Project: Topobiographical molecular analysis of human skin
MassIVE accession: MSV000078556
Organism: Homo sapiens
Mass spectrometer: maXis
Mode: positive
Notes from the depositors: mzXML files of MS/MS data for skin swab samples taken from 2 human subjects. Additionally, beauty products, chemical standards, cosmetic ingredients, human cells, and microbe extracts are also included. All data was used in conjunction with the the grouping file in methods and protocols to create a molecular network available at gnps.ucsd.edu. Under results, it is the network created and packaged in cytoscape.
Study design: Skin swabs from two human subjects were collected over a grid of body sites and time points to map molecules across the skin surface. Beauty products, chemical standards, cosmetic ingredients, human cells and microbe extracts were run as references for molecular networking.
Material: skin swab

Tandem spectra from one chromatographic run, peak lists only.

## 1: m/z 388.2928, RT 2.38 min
tall (30-100%): [133.086 207.138 371.228]
medium (5-30%): [123.079 149.097 161.133 177.112 221.138 265.163 283.173 327.200 372.231 373.232]
short (0-5%): [113.059 119.084 163.109 189.129 208.140]

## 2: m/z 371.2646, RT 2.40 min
tall (30-100%): [133.087 177.111]
medium (5-30%): [131.070 134.084 136.074 137.056 140.046 204.096 221.139 239.102 239.147 275.090 278.099 281.074 283.172 327.201 352.147 369.225]

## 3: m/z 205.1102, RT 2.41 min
tall (30-100%): [99.043 100.991 104.035 118.039 119.048 120.085 129.028 139.050 141.050 148.059 160.996 169.103 175.078 183.078 185.085 187.922 189.114 193.097]

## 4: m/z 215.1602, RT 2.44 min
tall (30-100%): [155.106 197.124]
medium (5-30%): [93.905 105.033 109.108 111.044 112.982 121.100 139.118 154.122 160.991 167.073 173.100 179.067 180.037 193.070 195.047 195.103]

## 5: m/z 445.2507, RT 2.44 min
tall (30-100%): [265.144]
medium (5-30%): [105.070 159.079 175.076 247.134 266.149]
short (0-5%): [95.049 107.089 111.047 131.086 145.065 161.095 169.100 199.112 201.126 217.121 229.127 248.136]

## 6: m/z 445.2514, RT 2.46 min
tall (30-100%): [265.144]
medium (5-30%): [247.133 266.146]
short (0-5%): [105.069 111.044 119.086 145.102 167.102 172.084 187.112 189.094 193.087 199.113 201.127 217.122 229.122 248.136 267.149]

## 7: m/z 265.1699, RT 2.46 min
tall (30-100%): [105.070 115.056 128.062 159.114 172.087 175.075 187.113 189.091 193.087 217.120 247.132 248.131 249.116 251.080]
medium (5-30%): [145.101 159.081 201.124 263.094]

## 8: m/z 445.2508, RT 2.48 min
tall (30-100%): [265.144]
medium (5-30%): [247.132 248.138 266.147 267.148]
short (0-5%): [111.045 131.086 133.067 145.100 147.078 158.073 159.079 159.117 193.086 199.109 217.124 229.120 235.135]

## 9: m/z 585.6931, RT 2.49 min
tall (30-100%): [129.101 136.075 186.124 187.106 199.070 217.077 221.074 253.098 267.119 297.172 337.106 343.204 372.200 421.149 423.190 439.726 475.744 504.268]

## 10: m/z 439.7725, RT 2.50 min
tall (30-100%): [437.232 438.240]
medium (5-30%): [110.069 129.100 186.122 240.179 251.119 253.095 263.153 407.483 413.473 430.460 430.722 430.976 431.227 434.970 435.229 435.473]

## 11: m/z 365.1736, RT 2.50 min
tall (30-100%): [107.981 111.119 159.117 165.078 171.154 207.066 230.089 243.098 257.042 300.219 305.082 305.127 307.075 311.179 335.652 345.071 350.144 363.155]

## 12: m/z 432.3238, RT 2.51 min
tall (30-100%): [133.086 415.254]
medium (5-30%): [177.113 221.138 265.163 371.227 416.259]
short (0-5%): [134.088 178.116 213.120 222.142 239.149 283.175 284.171 309.192 327.201 353.218 417.260]

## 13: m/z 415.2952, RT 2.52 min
tall (30-100%): [133.086 177.111]
medium (5-30%): [131.070 134.090 135.099 175.095 178.119 195.124 221.137 239.146 251.099 265.167 283.173 309.194 327.206 371.231 372.226 389.137]

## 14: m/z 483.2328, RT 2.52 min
tall (30-100%): [110.070 120.083 129.104 133.049 137.060 177.049 209.051 223.038 250.076 266.142 284.099 291.085 297.110 315.123 337.108 419.148 463.187 481.243]

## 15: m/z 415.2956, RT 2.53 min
tall (30-100%): [133.086 177.113]
medium (5-30%): [131.070 134.090 221.138 265.164 283.179 309.187 327.205 371.228]
short (0-5%): [125.097 175.095 178.118 222.139 223.153 295.047 372.233 413.263]

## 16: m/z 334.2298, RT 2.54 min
tall (30-100%): [105.034 149.060]
medium (5-30%): [98.095 145.084 147.077 149.096 150.066 154.062 155.068 160.133 181.084 183.115 197.116 247.167 290.072 290.106 292.165 316.184]

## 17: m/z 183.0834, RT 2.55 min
tall (30-100%): [123.044 140.046 155.070]
medium (5-30%): [95.049 97.966 124.046 141.957 156.073]
short (0-5%): [97.029 107.045 121.102 123.078 125.024 141.048 151.074 160.057 181.053 181.117]

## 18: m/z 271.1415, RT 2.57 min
tall (30-100%): [99.078 113.035 123.119 128.108 129.057 135.077 139.083 146.118 152.062 153.066 158.990 185.085 189.077 200.103 211.071 229.019 232.059 247.022]

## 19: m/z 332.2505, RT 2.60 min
tall (30-100%): [105.033 149.058]
medium (5-30%): [125.102 137.063 148.916 150.061 163.075 165.071 167.072 173.129 181.087 201.125 240.173 242.062 253.060 253.121 272.186 298.204]

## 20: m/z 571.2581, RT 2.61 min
tall (30-100%): [181.049 337.106]
medium (5-30%): [122.038 140.044 182.057 199.059 200.043 221.083 250.052 257.142 301.102 319.124 325.081 338.100 343.100 365.139 445.213 549.823]

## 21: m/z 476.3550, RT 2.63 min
tall (30-100%): [459.280]
medium (5-30%): [133.086 177.113 221.137 265.165 415.253 460.283]
short (0-5%): [175.098 178.115 222.142 266.167 283.171 309.189 327.203 353.218 371.225 461.287 462.290]

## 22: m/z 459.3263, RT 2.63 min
tall (30-100%): [133.086 177.113]
medium (5-30%): [131.071 178.115 221.138 239.145 371.225 415.251]
short (0-5%): [134.089 175.098 219.120 222.140 265.165 266.170 283.175 309.191 327.199 416.257]

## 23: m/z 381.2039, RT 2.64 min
tall (30-100%): [91.053 101.041 104.063 111.083 121.039 130.107 139.051 152.045 158.086 187.102 193.085 202.104 221.154 293.130 310.215 326.705 330.106 363.157]

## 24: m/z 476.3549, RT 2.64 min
tall (30-100%): [459.279]
medium (5-30%): [133.086 177.113 221.139 460.283 461.284]
short (0-5%): [134.089 175.099 211.075 239.149 265.165 279.135 297.149 327.201 353.218 371.222 399.148 415.249]

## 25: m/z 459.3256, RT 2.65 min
tall (30-100%): [133.085 177.112 221.139]
medium (5-30%): [123.044 125.101 134.089 149.062 189.022 239.090 265.163 283.171 293.123 309.189 335.128 367.201 371.221 415.251 457.230]

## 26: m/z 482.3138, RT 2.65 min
tall (30-100%): [207.099 267.156 268.159]
medium (5-30%): [134.069 167.066 215.055 250.143 265.137 281.154 295.145 320.101 321.098 333.176 375.149 383.704 419.160 436.123 469.747]

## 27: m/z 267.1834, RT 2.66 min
tall (30-100%): [249.113]
medium (5-30%): [115.055 116.062 128.062 129.069 250.116]
short (0-5%): [141.070 157.064 158.071 187.076 189.090 204.076 216.078 219.101 221.116 231.102 237.112 265.141]

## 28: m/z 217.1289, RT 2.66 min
tall (30-100%): [111.044 155.071 173.081]
medium (5-30%): [112.047 115.052 129.055 129.070 131.051 156.073 157.064 174.084 189.091 199.098 201.092]
short (0-5%): [128.061 159.080 160.050 175.073]

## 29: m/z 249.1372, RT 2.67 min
tall (30-100%): [115.056 116.061 128.062 129.068 142.074 144.058 145.065 157.065 159.082 186.073 187.075 189.092 199.069 204.078 205.084 219.102 221.118 231.101]

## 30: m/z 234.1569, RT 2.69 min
tall (30-100%): [173.081 217.107]
medium (5-30%): [111.045 155.071 199.097 218.111 219.098]
short (0-5%): [105.039 113.063 129.058 155.047 156.075 160.991 168.073 178.068 187.092 189.089 200.101]

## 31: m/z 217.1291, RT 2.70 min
tall (30-100%): [111.044 155.070 173.081]
medium (5-30%): [129.056 156.074 174.084 189.091 199.096]
short (0-5%): [103.055 105.033 112.048 115.053 141.069 141.091 159.080 175.078 215.054 215.126]

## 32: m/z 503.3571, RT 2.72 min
tall (30-100%): [133.086 177.112]
medium (5-30%): [131.068 134.088 221.137 265.165 283.173 309.188 327.199 415.250 459.280]
short (0-5%): [132.074 175.094 178.115 222.142 266.171 353.221 371.225]

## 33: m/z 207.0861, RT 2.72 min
tall (30-100%): [119.050 147.043 175.039 192.041]
medium (5-30%): [103.058 104.025 105.034 107.054 118.044 120.054 121.029 131.054 148.049 149.024 157.039 158.078 163.036 176.041]

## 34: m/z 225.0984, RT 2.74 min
tall (30-100%): [175.039 207.066]
medium (5-30%): [119.048 147.044 176.043 192.043 208.068]
short (0-5%): [91.055 101.038 105.034 107.048 118.040 121.029 132.019 135.044 149.024 157.041 209.158]

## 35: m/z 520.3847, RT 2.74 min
tall (30-100%): [503.307 504.311]
medium (5-30%): [133.086 177.111 189.089 219.101 221.138 265.164 281.135 291.118 309.195 353.215 415.262 416.254 441.274 505.312]
short (0-5%): [207.054 363.167]

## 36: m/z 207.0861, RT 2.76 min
tall (30-100%): [119.048 147.045 175.039]
medium (5-30%): [91.054 149.096 176.041 179.072 192.042]
short (0-5%): [104.025 107.051 131.048 133.029 148.046 149.024 149.061 157.038 193.045 205.052]

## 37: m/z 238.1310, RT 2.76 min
tall (30-100%): [120.081 192.101]
medium (5-30%): [99.046 103.054 105.035 110.109 112.087 122.080 156.077 166.085 169.077 176.953 200.207 201.087 204.099 205.134 217.013 219.108]

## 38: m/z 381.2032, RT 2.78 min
tall (30-100%): [121.039 363.156]
medium (5-30%): [91.053 105.069 173.079 181.047 207.064 239.091 251.092 276.107 285.162 309.158 319.168 320.117 351.147 355.104 364.156 379.231]

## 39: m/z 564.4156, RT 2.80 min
tall (30-100%): [547.333]
medium (5-30%): [133.086 177.112 221.138 265.165 309.189 353.214 548.337 549.339]
short (0-5%): [219.122 266.164 283.175 327.202 371.232 397.244 415.257 503.313 550.345]

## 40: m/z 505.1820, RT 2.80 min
tall (30-100%): [113.111 117.071 137.058 138.032 165.076 181.049 249.113 258.098 261.108 267.070 334.178 346.076 383.073 399.055 427.090 432.121 485.130 502.122]

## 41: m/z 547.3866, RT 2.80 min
tall (30-100%): [133.086 177.112 265.165]
medium (5-30%): [131.069 175.097 178.114 221.139 283.177 309.191 327.202 337.104 353.215 397.240 415.255 441.265 459.283 503.303 504.305]

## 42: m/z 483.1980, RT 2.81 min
tall (30-100%): [181.049]
medium (5-30%): [95.049 137.058 140.047 151.039 153.053 165.076 171.062 182.054 199.059 231.063 241.078 249.078 313.096 325.092 343.099 483.192]
short (0-5%): [329.117]

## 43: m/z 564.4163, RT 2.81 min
tall (30-100%): [547.332]
medium (5-30%): [133.086 177.113 221.138 265.166 309.191 548.336 549.340]
short (0-5%): [131.070 134.090 175.096 327.200 337.103 353.218 397.242 441.269 459.277 503.306]

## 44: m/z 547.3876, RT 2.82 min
tall (30-100%): [133.086 177.112 221.138]
medium (5-30%): [134.090 175.097 178.115 219.124 265.163 283.175 309.189 327.201 337.102 353.216 371.230 397.238 415.256 459.282 503.306]

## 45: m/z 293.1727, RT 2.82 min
tall (30-100%): [119.085 144.072 161.063 188.096 199.131 233.072 251.079 260.094 271.111 281.098 285.160 287.146 291.118]
medium (5-30%): [97.066 124.050 156.076 207.055 239.163]

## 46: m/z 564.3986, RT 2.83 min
tall (30-100%): [133.085 547.331]
medium (5-30%): [177.114 221.138 251.124 265.162 267.158 323.145 337.103 338.101 338.110 350.663 354.220 365.136 436.165 547.425 548.335 561.159]

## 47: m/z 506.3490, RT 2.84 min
tall (30-100%): [147.049 191.074 235.101 453.253 454.252]
medium (5-30%): [103.019 167.074 189.097 192.073 233.141 260.162 279.128 280.129 321.173 341.134 411.210 428.665 455.248]

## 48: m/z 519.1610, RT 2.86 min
tall (30-100%): [116.069 128.070 161.062 181.053 267.106 267.156 283.128 286.177 300.071 307.153 326.116 337.110 340.059 341.186 431.233 444.731 470.191 490.183]

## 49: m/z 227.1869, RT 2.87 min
tall (30-100%): [109.102 127.112 151.113 209.154]
medium (5-30%): [95.086 107.084 119.087 123.081 123.118 128.119 131.083 137.097 149.129 163.147 165.127 169.122 173.131 191.144]

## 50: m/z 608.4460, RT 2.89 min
tall (30-100%): [591.359 592.363]
medium (5-30%): [133.085 177.113 221.138 265.166 309.192 547.333 593.368]
short (0-5%): [175.097 222.141 266.164 267.161 283.168 353.215 397.249 398.244 441.266]

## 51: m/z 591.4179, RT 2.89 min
tall (30-100%): [133.086 177.112 221.139]
medium (5-30%): [131.069 134.089 175.096 222.141 265.164 266.170 309.189 310.192 327.197 353.217 371.231 397.247 415.257 503.304 548.334]

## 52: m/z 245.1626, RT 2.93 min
tall (30-100%): [125.096 171.101 189.113 227.129 228.131]
medium (5-30%): [97.100 104.067 126.100 141.093 153.091 158.959 175.101 183.107 190.114 205.089 211.141 212.115 227.167]

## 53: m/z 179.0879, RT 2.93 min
tall (30-100%): [107.069 147.044 161.059 163.133]
medium (5-30%): [91.910 101.098 107.050 113.035 115.055 118.044 119.049 120.057 131.050 133.065 137.023 146.032 148.048 162.061]

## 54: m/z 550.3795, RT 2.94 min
tall (30-100%): [267.156 285.130 497.274]
medium (5-30%): [173.066 181.054 229.090 257.094 268.160 269.170 273.135 286.132 287.110 307.119 307.152 309.165 363.148 531.238 547.260]

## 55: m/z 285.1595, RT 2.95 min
tall (30-100%): [114.093 143.093 165.088 187.097 202.198 219.087 226.194 265.143 283.114]
medium (5-30%): [103.062 103.082 115.054 150.112 165.066 202.104 219.118 253.143 269.097]

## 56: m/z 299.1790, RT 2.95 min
tall (30-100%): [107.085 129.054 135.081]
medium (5-30%): [91.053 105.069 107.045 108.088 111.045 128.119 131.102 136.082 147.066 165.076 182.108 189.036 193.067 221.142 265.018]

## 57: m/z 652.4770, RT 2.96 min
tall (30-100%): [635.386 636.388]
medium (5-30%): [133.087 177.111 221.137 265.164 309.190 337.106 637.390]
short (0-5%): [131.070 175.097 222.143 283.170 338.109 353.216 397.243 441.264 591.360]

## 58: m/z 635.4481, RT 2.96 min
tall (30-100%): [133.086 177.112 221.139]
medium (5-30%): [134.091 178.120 219.123 222.140 265.164 266.168 309.191 353.216 371.227 397.246 485.299 503.307 529.325 547.328 591.354]

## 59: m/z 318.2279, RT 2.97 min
tall (30-100%): [133.087 149.058 155.098 177.113 199.125 221.139]
medium (5-30%): [102.068 123.044 124.080 134.091 150.064 167.034 222.143 243.151 263.146 274.169 296.185 309.184]

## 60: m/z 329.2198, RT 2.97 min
tall (30-100%): [149.059 177.111 237.092 311.126 318.195]
medium (5-30%): [144.079 165.071 166.090 188.105 210.117 219.080 221.138 232.132 243.148 293.116 307.176 312.134 318.692]

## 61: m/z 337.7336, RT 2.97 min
tall (30-100%): [232.130 329.188 329.691]
medium (5-30%): [133.088 139.076 166.090 177.110 189.044 251.079 254.143 310.191 317.209 318.192 319.145 319.710 326.718 335.198 336.183]

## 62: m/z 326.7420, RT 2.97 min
tall (30-100%): [133.084 188.103 237.092 243.153 311.129 318.194]
medium (5-30%): [144.077 163.133 166.092 177.112 211.075 217.072 219.076 221.138 265.166 275.109 312.129 325.163]

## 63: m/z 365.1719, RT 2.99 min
tall (30-100%): [236.136 363.197]
medium (5-30%): [121.037 136.049 162.990 166.084 199.097 205.126 219.092 234.997 237.160 252.121 254.067 260.121 267.194 311.070 312.706 335.175]

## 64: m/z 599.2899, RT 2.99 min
tall (30-100%): [205.086 235.096 265.107 401.160]
medium (5-30%): [129.071 145.063 167.070 173.060 181.048 190.064 217.087 266.111 315.085 343.108 383.155 384.140 402.163 519.167]

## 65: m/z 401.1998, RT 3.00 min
tall (30-100%): [167.071 205.085 217.086 247.094 272.149 330.109 331.117 351.123 371.150 383.148 384.151]
medium (5-30%): [156.057 208.051 218.087 219.096 291.098 339.122 343.116]

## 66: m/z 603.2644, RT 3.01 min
tall (30-100%): [163.076 167.069 197.084 205.090 206.091 265.104 291.116 307.149 319.119 365.135 403.175 425.112 441.150 442.097 520.179 600.198 600.309 600.700]

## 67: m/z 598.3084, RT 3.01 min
tall (30-100%): [205.087 265.107 401.158]
medium (5-30%): [145.065 167.071 173.058 180.081 190.062 206.093 217.086 218.090 235.096 247.096 266.110 330.110 383.155 402.160 419.167]

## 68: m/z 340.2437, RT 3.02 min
tall (30-100%): [133.086 155.099 163.074 177.113 199.125 221.140]
medium (5-30%): [102.067 105.033 124.080 134.090 146.092 168.105 186.120 243.152 265.166 283.178 318.198 338.107]

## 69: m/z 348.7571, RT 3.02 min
tall (30-100%): [133.086 221.138 340.210 340.711]
medium (5-30%): [134.089 144.074 155.099 166.090 177.112 185.115 188.102 199.126 210.118 232.131 243.151 254.142 265.165 341.213]

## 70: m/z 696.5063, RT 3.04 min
tall (30-100%): [679.412 680.412]
medium (5-30%): [103.037 133.086 177.113 222.145 265.164 317.092 325.198 353.211 397.244 415.158 460.277 521.785 529.323 591.354 617.383 681.420]

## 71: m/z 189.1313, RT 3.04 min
tall (30-100%): [125.096 171.102]
medium (5-30%): [97.100 107.086 135.079 143.105 153.089 172.106]
short (0-5%): [93.068 98.106 99.110 100.062 100.991 111.081 126.098 131.084 167.977 177.101]

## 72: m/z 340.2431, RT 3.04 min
tall (30-100%): [163.075 338.110]
medium (5-30%): [105.034 133.088 175.097 177.112 181.047 183.104 185.115 199.124 209.109 211.083 221.137 243.145 302.158 305.172 324.201 338.174]

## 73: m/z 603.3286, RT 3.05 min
tall (30-100%): [227.057 245.070 263.079 415.164]
medium (5-30%): [191.038 209.048 211.100 246.078 365.129 416.167 417.173 433.178]
short (0-5%): [209.079 228.063 264.084 265.112 265.142 418.160]

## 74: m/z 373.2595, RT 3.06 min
tall (30-100%): [135.117 193.159 211.169]
medium (5-30%): [109.101 119.086 137.095 151.147 175.148 179.068 194.160 212.171]
short (0-5%): [105.069 107.085 110.106 123.080 149.129 151.111 185.115]
